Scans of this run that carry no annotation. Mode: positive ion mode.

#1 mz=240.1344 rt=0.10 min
m/z,RelativeIntensity
240.135,999
223.156,34
223.120,68
222.122,22
198.123,37
198.089,60
195.121,45
180.978,111
163.070,27
158.010,51
157.972,32
156.073,24
149.022,30
128.052,31
127.087,599
98.976,34
85.041,264
84.083,62

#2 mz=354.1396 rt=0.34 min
m/z,RelativeIntensity
337.103,106
319.103,265
317.043,84
309.099,40
301.093,85
273.102,34
247.107,134
189.067,52
186.043,36
184.045,46
154.990,35
143.001,470
142.008,67
141.005,548
131.028,414
117.023,859
116.030,129
115.028,999

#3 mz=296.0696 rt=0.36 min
m/z,RelativeIntensity
296.066,999
279.125,62
240.075,58
236.050,43
236.013,65
235.957,43
219.951,55
205.086,40
198.024,244
190.096,84
149.016,114
146.069,51
138.941,82
136.940,82
136.073,54
134.060,132
114.894,575
112.897,112

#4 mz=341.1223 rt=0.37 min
m/z,RelativeIntensity
297.135,170
284.974,999
280.959,288
269.140,311
269.052,674
259.048,178
259.008,452
258.984,469
258.963,237
258.856,435
243.076,268
176.990,416
176.873,477
166.957,238
165.071,158
160.903,187
116.889,252
114.890,446

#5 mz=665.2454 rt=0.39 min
m/z,RelativeIntensity
665.247,999
647.231,340
629.231,82
605.228,179
587.217,105
569.196,68
567.063,93
529.204,239
443.145,127
403.058,65
333.112,94
316.923,112
315.131,191
315.096,90
307.011,121
292.874,105
234.917,76
136.938,70

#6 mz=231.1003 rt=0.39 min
m/z,RelativeIntensity
185.088,999
170.065,261
169.057,78
158.067,32
156.045,10
155.079,44
155.044,12
154.072,79
153.064,156
152.055,75
151.051,12
143.042,11
142.071,40
141.064,80
129.064,22
128.057,22
127.048,16
115.049,50

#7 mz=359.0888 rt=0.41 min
m/z,RelativeIntensity
359.088,999
342.102,20
341.168,7
341.087,9
299.136,99
280.861,16
277.046,9
276.902,274
261.031,8
260.927,61
226.116,10
219.026,10
211.080,6
178.877,6
176.882,9
136.942,26
112.895,209
96.923,28

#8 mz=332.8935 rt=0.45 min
m/z,RelativeIntensity
332.893,364
315.140,39
301.118,20
275.066,19
251.039,37
235.059,18
234.916,947
231.115,13
185.063,12
184.058,12
176.869,19
157.101,11
136.939,999
111.049,12

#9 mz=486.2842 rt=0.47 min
m/z,RelativeIntensity
486.282,999
484.735,23
387.179,234
369.168,8
281.098,10
267.121,31
147.065,7
121.065,32
105.071,61
100.113,677
83.087,77
55.058,23

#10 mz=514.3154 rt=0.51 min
m/z,RelativeIntensity
514.314,999
512.681,22
415.211,561
397.201,19
321.132,6
303.123,10
295.117,19
281.138,73
147.065,9
135.080,78
133.065,11
129.054,6
119.086,335
107.086,7
100.113,487
83.087,64
55.058,19

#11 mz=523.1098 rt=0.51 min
m/z,RelativeIntensity
523.111,111
425.132,999

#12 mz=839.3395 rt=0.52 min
m/z,RelativeIntensity
839.338,128
453.166,999
425.136,415

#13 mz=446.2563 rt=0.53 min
m/z,RelativeIntensity
429.191,999
429.117,73
428.321,95
415.209,276
411.313,72
387.185,289
295.117,91
281.142,131
271.207,70
267.122,186
147.065,84
135.084,107
133.063,112
119.084,320
105.070,139
60.084,128
60.063,118
59.063,853

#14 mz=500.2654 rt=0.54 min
m/z,RelativeIntensity
500.258,824
483.357,955
465.353,970
465.277,107
447.345,999
429.338,508
411.319,184
401.336,155
393.315,147
387.329,166
387.192,126
383.320,177
299.233,125
233.177,151
175.134,195
119.084,95
114.091,150
86.098,146

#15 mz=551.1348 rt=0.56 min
m/z,RelativeIntensity
551.140,168
516.374,11
491.130,19
453.167,999

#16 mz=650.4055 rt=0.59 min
m/z,RelativeIntensity
650.401,999
454.167,29
453.168,41
438.195,12
437.194,69
432.236,56
415.210,178
404.208,6
387.176,9
281.138,15
236.184,53
236.136,28
235.180,92
219.173,552
203.148,8
135.082,13
119.086,45

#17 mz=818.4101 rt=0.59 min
m/z,RelativeIntensity
818.407,285
432.237,493
415.211,999
404.206,152
397.198,14
387.180,265
295.117,12
281.137,54
267.121,21
135.080,30
119.086,112
105.070,15

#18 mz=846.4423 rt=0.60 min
m/z,RelativeIntensity
846.439,171
432.236,519
415.210,999
413.892,17
397.201,52
295.117,52
281.138,150
147.065,12
135.080,67
133.064,10
119.085,145

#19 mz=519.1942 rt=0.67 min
m/z,RelativeIntensity
519.193,223
478.143,35
459.196,24
459.178,38
453.177,26
453.155,10
437.194,999
416.205,18
415.207,21
303.126,20
104.105,14
102.129,14

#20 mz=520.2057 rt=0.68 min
m/z,RelativeIntensity
520.199,350
503.327,30
503.310,30
503.251,30
503.212,85
503.192,73
479.131,159
460.199,43
460.171,76
459.188,38
438.195,999
437.193,116
415.208,45
273.147,29
235.179,74
177.116,24
119.083,52
104.108,23

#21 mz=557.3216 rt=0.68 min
m/z,RelativeIntensity
557.326,503
497.202,450
453.158,45
437.189,63
415.221,19
363.135,75
363.114,41
283.168,20
259.072,15
229.056,90
185.024,14
143.154,708
143.117,999
133.089,17
119.087,27
101.108,41
100.115,16
84.080,37

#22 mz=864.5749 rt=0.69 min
m/z,RelativeIntensity
861.874,77
450.258,104
449.236,96
448.247,125
434.243,68
433.244,143
433.204,68
432.241,326
432.213,102
431.210,82
431.198,114
417.217,298
416.213,557
415.210,999
299.136,91
297.138,132
282.139,77
119.086,130

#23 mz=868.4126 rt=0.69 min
m/z,RelativeIntensity
454.171,926
453.167,999

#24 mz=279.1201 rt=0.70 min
m/z,RelativeIntensity
261.184,21
219.091,141
219.055,183
219.017,89
205.087,53
201.046,479
196.107,24
173.051,39
171.037,25
159.033,532
158.997,695
149.024,530
133.064,51
121.029,24
111.044,40
98.976,999
67.059,21
54.989,30

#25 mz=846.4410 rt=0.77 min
m/z,RelativeIntensity
846.440,115
432.237,238
415.210,999
397.201,27
295.118,24
281.138,99
135.080,37
119.085,107

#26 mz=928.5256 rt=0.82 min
m/z,RelativeIntensity
928.518,36
868.363,111
514.316,999
514.182,95
513.179,84
454.163,16
453.160,19
415.212,115
100.113,37

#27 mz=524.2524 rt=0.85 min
m/z,RelativeIntensity
524.254,161
507.370,13
507.224,66
451.164,999
433.151,78
395.100,184
387.193,79
377.089,51
339.040,18
331.130,113
321.032,11
275.063,12
175.017,14

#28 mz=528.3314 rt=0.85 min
m/z,RelativeIntensity
528.331,999
526.631,8
511.397,36
493.381,27
472.131,8
468.167,7
468.133,35
457.369,9
429.226,120
415.207,43
394.076,16
334.061,11
135.080,11
133.100,26
119.085,52
114.090,9
100.113,154
83.087,13

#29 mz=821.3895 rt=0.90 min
m/z,RelativeIntensity
821.385,428
453.167,78
437.193,999
423.162,11
407.183,904

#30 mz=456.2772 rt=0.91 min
m/z,RelativeIntensity
439.339,857
439.248,154
421.332,999
403.324,744
397.122,139
385.304,306
375.324,462
367.295,147
361.312,185
357.221,113
279.231,219
261.112,124
156.140,356
119.087,253
100.114,122
88.114,431
88.077,423
59.063,374

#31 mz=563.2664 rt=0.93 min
m/z,RelativeIntensity
563.268,999
546.181,14
527.304,14
503.307,152
503.271,13
503.209,9
459.175,49
321.241,7
317.177,14
100.114,15
59.075,14
59.063,89

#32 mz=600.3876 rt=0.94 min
m/z,RelativeIntensity
600.386,999
583.444,20
583.424,16
542.322,14
501.284,89
415.254,38
415.209,237
371.224,24
295.117,15
281.138,14
230.250,11
186.158,14
177.110,15
143.118,13
135.080,19
133.085,13
119.086,67
100.113,61

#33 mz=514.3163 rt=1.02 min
m/z,RelativeIntensity
514.316,999
512.678,9
415.212,290
295.118,8
281.138,32
135.080,33
133.064,5
119.086,149
100.113,332
83.087,32
55.058,8

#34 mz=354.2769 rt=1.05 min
m/z,RelativeIntensity
354.275,367
267.172,127
211.108,41
155.046,30
98.985,67
88.113,999
88.076,88

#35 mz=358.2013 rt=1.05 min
m/z,RelativeIntensity
358.202,523
341.178,46
341.093,999
323.295,32
313.144,215
259.179,29
256.963,440
247.058,51
229.037,29
205.086,84
173.130,60
165.065,38
152.063,42
149.023,77
100.114,38
98.978,43
91.056,48
59.061,37

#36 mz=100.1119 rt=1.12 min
m/z,RelativeIntensity
100.115,552
83.088,690
55.058,999
53.042,53

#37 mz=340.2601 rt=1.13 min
m/z,RelativeIntensity
340.262,717
323.261,17
323.244,10
323.217,17
305.248,30
298.184,20
267.174,22
257.971,12
255.145,12
241.153,12
239.133,18
211.107,28
102.092,12
100.111,39
98.984,37
88.078,13
74.098,999
59.060,20

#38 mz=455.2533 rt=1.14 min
m/z,RelativeIntensity
455.253,999
438.349,6
437.367,7
437.344,6
437.293,22
419.344,24
401.343,18
397.200,12
395.360,12
391.355,11
377.344,7
119.085,23
101.120,8
100.112,21
59.063,443

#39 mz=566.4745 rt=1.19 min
m/z,RelativeIntensity
566.475,325
564.517,20
549.294,13
531.427,19
507.248,999
506.324,28
493.181,15
463.221,23
383.251,72
361.274,26
146.982,49
104.108,71
100.113,85

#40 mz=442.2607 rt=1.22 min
m/z,RelativeIntensity
442.259,652
425.345,26
407.335,25
397.200,999
327.292,32
277.097,29
275.166,35
263.126,183
233.121,53
207.099,25
171.119,21
135.082,80
133.066,53
119.086,164
100.113,77
88.114,22
85.029,44
59.065,26

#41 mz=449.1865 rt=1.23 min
m/z,RelativeIntensity
449.183,999
432.174,52
431.344,34
417.165,115
417.147,57
414.292,54
413.349,36
393.084,70
387.153,26
371.190,40
361.091,33
337.019,32
305.045,31
243.016,270
165.030,45
147.019,97
117.011,130
100.111,32

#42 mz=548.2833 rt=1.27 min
m/z,RelativeIntensity
548.276,776
531.270,29
531.192,73
513.353,30
505.236,335
487.225,74
475.139,33
449.185,797
445.219,26
417.163,90
385.273,24
243.017,126
184.073,999
147.017,31
125.001,29
119.084,24
117.010,28
100.112,106

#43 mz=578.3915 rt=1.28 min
m/z,RelativeIntensity
578.393,144
561.277,11
520.339,999
502.328,70
451.162,12
184.073,137
104.107,20

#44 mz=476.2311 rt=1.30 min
m/z,RelativeIntensity
476.232,516
459.300,25
459.276,41
458.355,50
441.303,41
440.365,32
435.119,380
431.172,999
419.106,47
419.079,75
375.110,30
279.115,58
271.204,38
228.945,12
223.045,23
100.112,39
74.097,23
59.066,21

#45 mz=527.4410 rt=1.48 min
m/z,RelativeIntensity
527.441,999
525.779,6
510.416,12
510.347,6
510.315,9
508.348,8
497.781,6
492.378,14
467.275,12
426.147,13
240.096,6
219.174,17
184.072,14
133.085,6
125.105,10
104.106,17
100.112,12
59.063,248

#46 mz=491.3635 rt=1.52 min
m/z,RelativeIntensity
491.358,999
473.365,8
431.175,9
425.219,19
300.142,5
219.177,8
184.074,14
157.011,6
100.114,12
89.116,84
89.080,45
88.114,275
88.077,195
70.065,6

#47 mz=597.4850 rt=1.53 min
m/z,RelativeIntensity
597.477,999
579.461,38
537.331,75
535.292,89
518.323,52
498.343,514
497.339,279
496.342,521
479.327,14
459.235,13
434.184,17
425.201,13
313.264,15
219.180,18
185.079,27
184.072,93
104.107,35
59.063,110

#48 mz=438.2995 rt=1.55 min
m/z,RelativeIntensity
438.301,999
421.355,32
421.334,61
403.320,83
385.310,58
375.326,37
361.319,14
361.299,11
339.278,16
339.254,15
339.196,30
318.180,15
239.150,58
189.127,38
133.087,16
100.113,580
83.086,50
55.057,13

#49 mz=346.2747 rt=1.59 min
m/z,RelativeIntensity
346.274,999
329.243,29
329.002,377
300.012,28
284.028,20
265.215,19
258.040,38
252.996,93
215.176,17
214.055,17
199.126,22
196.038,50
176.989,62
175.002,26
174.990,74
147.021,24
100.117,44
98.985,170

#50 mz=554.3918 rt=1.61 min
m/z,RelativeIntensity
554.391,139
496.339,999
478.329,80
184.073,135
104.108,29

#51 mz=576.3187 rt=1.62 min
m/z,RelativeIntensity
576.320,999
559.297,11
559.280,17
518.324,58
477.215,886
459.244,25
435.168,931
417.159,22
379.104,115
229.003,279
183.040,100
165.030,38
147.021,13
117.012,10
100.113,97

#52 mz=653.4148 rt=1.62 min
m/z,RelativeIntensity
653.414,571
636.204,33
595.386,25
594.308,79
589.173,25
577.172,50
536.411,24
534.290,33
526.794,42
526.301,999
518.319,89
496.755,29
459.259,45
459.238,25
262.081,33
203.002,30
184.066,28
104.106,87

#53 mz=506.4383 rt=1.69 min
m/z,RelativeIntensity
506.441,999
504.830,7
488.308,6
470.413,6
461.187,27
446.195,6
433.152,12
407.341,10
407.328,5
239.148,26
100.113,157
83.087,16

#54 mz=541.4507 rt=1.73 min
m/z,RelativeIntensity
541.448,999
524.429,158
523.434,974
511.807,173
506.428,497
505.421,380
504.338,259
504.268,180
496.345,195
488.424,145
487.414,281
457.200,138
317.267,188
299.254,148
281.246,349
219.171,247
184.074,173
104.109,203

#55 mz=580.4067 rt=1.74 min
m/z,RelativeIntensity
580.408,172
522.355,999
504.343,63
184.073,101
104.107,19

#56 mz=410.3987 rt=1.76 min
m/z,RelativeIntensity
410.395,999
393.304,57
393.251,46
393.223,57
392.331,23
375.281,56
375.246,34
368.225,33
364.336,55
327.158,63
311.275,61
311.196,51
311.159,41
279.230,39
100.112,557
88.073,41
83.084,40
55.056,19

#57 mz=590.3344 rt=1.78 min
m/z,RelativeIntensity
590.338,607
491.232,392
435.170,999
417.159,16
379.107,73
229.002,236
183.040,78
165.030,30
147.020,11
100.113,59

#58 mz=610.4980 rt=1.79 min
m/z,RelativeIntensity
610.505,347
593.476,748
575.467,999
557.453,462
539.450,81
523.359,229
522.361,44
521.435,36
510.357,42
463.344,38
461.368,44
447.251,47
435.349,99
403.355,70
401.345,41
389.339,94
279.233,109
184.071,35

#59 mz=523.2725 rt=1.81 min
m/z,RelativeIntensity
521.689,38
505.348,570
446.276,27
340.294,57
258.110,24
185.076,285
184.073,999
166.062,22
125.000,59
105.111,57
104.108,215
86.097,40

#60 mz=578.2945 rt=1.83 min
m/z,RelativeIntensity
533.300,19
520.337,123
518.253,120
491.233,285
479.203,31
457.202,126
435.170,999
379.103,73
298.274,45
229.002,241
184.074,24
183.041,81
165.032,25
147.021,20
119.085,18
104.109,16
88.113,252
88.076,30

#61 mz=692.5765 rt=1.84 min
m/z,RelativeIntensity
692.582,999
634.413,9
632.430,30
603.182,6
593.482,6
575.462,22
557.449,7
552.823,16
552.322,63
461.359,6
184.072,12
100.113,124
83.088,6

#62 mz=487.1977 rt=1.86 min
m/z,RelativeIntensity
487.200,999
470.395,7
469.392,19
452.380,6
443.325,22
438.235,15
416.367,8
402.206,6
400.258,6
367.133,5
353.187,5
353.132,67
219.055,118
100.114,12

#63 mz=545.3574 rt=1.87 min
m/z,RelativeIntensity
543.595,27
527.418,26
489.159,35
486.266,999
485.302,45
485.264,186
446.234,65
445.234,21
340.293,66
146.982,28
105.112,29
104.107,74

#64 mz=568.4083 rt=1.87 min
m/z,RelativeIntensity
568.408,169
510.356,999
492.347,60
184.074,149
104.108,15
100.114,27

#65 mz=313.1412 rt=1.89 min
m/z,RelativeIntensity
313.140,651
296.216,83
271.933,46
239.072,53
235.145,248
229.117,31
220.131,107
220.119,40
212.140,40
205.087,411
172.107,27
149.023,999
127.087,86
121.028,68
100.112,38
100.045,28
91.056,822
84.083,48

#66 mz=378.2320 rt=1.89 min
m/z,RelativeIntensity
378.231,364
361.292,25
343.262,20
343.077,30
337.209,44
337.166,44
320.200,36
319.194,999
295.210,28
295.182,46
279.172,27
279.149,45
279.091,723
257.961,34
256.966,103
252.174,34
201.048,87
100.113,126

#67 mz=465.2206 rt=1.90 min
m/z,RelativeIntensity
465.219,211
448.350,132
448.230,140
430.334,81
409.112,85
331.148,652
313.135,116
281.105,156
259.013,319
237.163,218
235.147,999
223.147,77
220.123,248
213.053,328
197.073,65
195.041,69
147.021,62
119.085,113

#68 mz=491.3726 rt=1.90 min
m/z,RelativeIntensity
491.370,70
435.169,999
417.158,22
379.106,69
361.098,14
271.146,10
229.002,401
215.083,17
211.130,11
183.041,150
165.030,74
159.020,14
147.019,41
117.009,42

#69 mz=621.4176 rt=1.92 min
m/z,RelativeIntensity
621.423,999
561.400,11
561.305,7
522.360,60
522.247,47
521.239,10
504.417,9
466.183,176
465.182,97
410.129,10
341.184,10
260.020,15
259.011,45
213.050,24
184.071,35
147.018,7
101.112,11
100.114,21

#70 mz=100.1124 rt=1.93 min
m/z,RelativeIntensity
100.115,540
83.088,696
55.058,999
53.041,43

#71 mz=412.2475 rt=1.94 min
m/z,RelativeIntensity
412.248,898
395.260,11
325.285,25
325.228,15
240.169,13
127.086,15
100.113,999
88.113,13
83.087,95
59.064,85
55.058,30

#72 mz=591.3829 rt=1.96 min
m/z,RelativeIntensity
591.384,999
573.441,8
573.378,10
533.344,21
531.177,8
492.236,92
491.230,27
436.172,356
435.170,220
380.111,15
379.100,14
230.008,24
229.003,93
183.042,21
165.033,10
101.109,17
100.113,23
88.113,10

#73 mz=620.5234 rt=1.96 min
m/z,RelativeIntensity
620.523,313
618.401,16
564.274,18
533.280,56
532.287,22
521.434,19
521.414,29
521.240,192
503.407,63
465.181,999
409.111,52
387.189,13
259.011,173
213.051,79
184.073,83
132.136,17
100.112,89
88.112,15

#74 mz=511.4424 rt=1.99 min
m/z,RelativeIntensity
509.736,37
493.348,657
455.136,30
434.276,34
328.294,78
327.291,24
259.113,17
258.110,28
185.076,363
184.073,999
166.062,22
125.000,71
105.111,77
104.108,256
86.098,43

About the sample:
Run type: pooled QC
Method: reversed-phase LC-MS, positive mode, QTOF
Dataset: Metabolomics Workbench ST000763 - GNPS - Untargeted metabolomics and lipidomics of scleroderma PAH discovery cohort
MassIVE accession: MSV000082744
